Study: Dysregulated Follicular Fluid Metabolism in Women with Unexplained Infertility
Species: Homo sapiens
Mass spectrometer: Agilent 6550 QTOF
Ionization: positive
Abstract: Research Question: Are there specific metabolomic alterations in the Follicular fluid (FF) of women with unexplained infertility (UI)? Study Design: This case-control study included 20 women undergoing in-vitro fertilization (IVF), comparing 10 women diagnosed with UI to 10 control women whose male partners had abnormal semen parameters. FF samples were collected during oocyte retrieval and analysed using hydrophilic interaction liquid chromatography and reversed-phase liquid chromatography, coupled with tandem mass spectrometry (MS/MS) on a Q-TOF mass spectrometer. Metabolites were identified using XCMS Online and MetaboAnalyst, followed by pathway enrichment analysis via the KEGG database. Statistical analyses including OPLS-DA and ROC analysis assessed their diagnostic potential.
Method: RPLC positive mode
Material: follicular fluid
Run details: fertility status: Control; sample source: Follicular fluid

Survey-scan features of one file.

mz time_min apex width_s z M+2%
150.111 1.43 2.7e3 16 - -
291.981 1.43 1.4e3 13 - -
195.062 1.43 1.2e3 20 - -
222.878 1.43 1.1e3 31 - -
222.073 1.43 1.0e3 19 - -
291.069 1.43 9.0e2 28 - -
241.066 1.43 8.4e2 19 - -
241.030 1.43 7.9e2 16 - -
153.064 1.48 1.3e4 15 - -
171.148 1.48 8.1e3 19 1 -
279.082 1.48 6.9e3 23 - -
129.993 1.48 6.7e3 434 - -
127.024 1.48 6.5e3 245 - -
117.057 1.48 3.4e3 23 - -
309.080 1.48 2.6e3 16 - -
226.023 1.48 2.3e3 11 - -
228.062 1.48 2.2e3 16 - -
181.009 1.48 1.6e3 16 - -
115.006 1.48 1.3e3 114 - -
129.021 1.48 1.2e3 52 - -
189.992 1.48 8.8e2 41 - -
285.129 1.48 7.0e2 34 - -
286.137 1.48 5.8e2 15 - -
186.111 1.55 1.4e4 12 - -
124.086 1.55 1.3e4 15 - -
287.099 1.55 1.3e4 20 - -
131.049 1.55 1.1e4 15 - -
102.046 1.55 9.7e3 15 - -
224.028 1.55 9.4e3 15 - -
146.059 1.55 9.3e3 31 - -
149.059 1.55 8.7e3 15 - -
107.048 1.55 8.5e3 20 - -
100.075 1.55 7.2e3 19 - -
239.092 1.55 7.1e3 15 - -
105.070 1.55 3.9e3 15 - -
123.054 1.55 3.8e3 20 - -
148.096 1.55 3.7e3 15 - -
211.094 1.55 2.9e3 28 - -
135.080 1.55 2.5e3 15 - -
298.095 1.55 2.4e3 11 - -
109.075 1.55 2.1e3 15 - -
247.106 1.55 2.0e3 15 - -
212.066 1.55 2.0e3 23 - -
201.072 1.55 1.8e3 15 - -
214.054 1.55 1.6e3 16 - -
128.025 1.55 1.4e3 87 - -
208.973 1.55 1.4e3 15 - -
307.112 1.55 1.1e3 28 - -
126.054 1.55 9.6e2 31 - -
143.033 1.55 7.6e2 29 - -
195.118 1.55 5.8e2 25 - -
180.064 1.61 6.4e3 15 - -
296.134 1.61 4.1e3 11 - -
209.091 1.61 3.9e3 15 - -
169.036 1.61 3.6e3 32 - -
110.060 1.61 3.6e3 28 - -
158.116 1.61 1.6e3 19 - -
126.092 1.61 1.2e3 23 - -
215.052 1.61 1.1e3 15 - -
123.043 1.61 1.1e3 25 - -
114.015 1.61 7.8e2 74 - -
112.999 1.61 6.3e2 66 - -
215.087 1.61 5.8e2 29 - -
125.986 1.61 5.4e2 22 - -
190.930 1.61 4.7e2 54 - -
230.095 1.68 2.2e3 15 - -
162.055 1.68 1.8e3 18 - -
289.089 1.68 1.8e3 14 - -
119.105 1.68 7.1e2 23 - -
146.994 1.68 5.7e2 30 - -
207.099 1.68 4.8e2 29 - -
103.039 1.74 8.2e3 17 - -
184.094 1.74 6.1e3 14 - -
124.050 1.74 2.3e3 17 - -
119.028 1.74 2.2e3 244 - -
157.046 1.74 2.0e3 14 - -
125.070 1.74 2.0e3 32 - -
116.107 1.74 1.8e3 23 - -
246.132 1.74 9.0e2 18 - -
193.010 1.74 7.8e2 65 - -
231.082 1.81 1.0e4 25 - -
152.069 1.81 4.2e3 37 - -
124.076 1.81 2.2e3 19 - -
200.127 1.81 1.9e3 14 - -
174.052 1.81 1.6e3 25 - -
172.096 1.81 8.3e2 74 - -
142.086 1.81 8.1e2 18 - -
190.049 1.81 7.4e2 21 - -
194.116 1.85 3.6e3 32 - -
262.127 1.85 2.3e3 14 - -
146.117 1.85 2.3e3 20 - -
156.138 1.85 2.2e3 9 - -
100.112 1.85 1.8e3 20 - -
199.106 1.85 1.7e3 17 - -
218.153 1.85 1.4e3 13 - -
321.129 1.85 1.3e3 23 - -
122.060 1.85 1.1e3 103 - -
118.992 1.85 1.1e3 178 - -
235.118 1.85 9.6e2 18 - -
185.114 1.85 8.1e2 23 - -
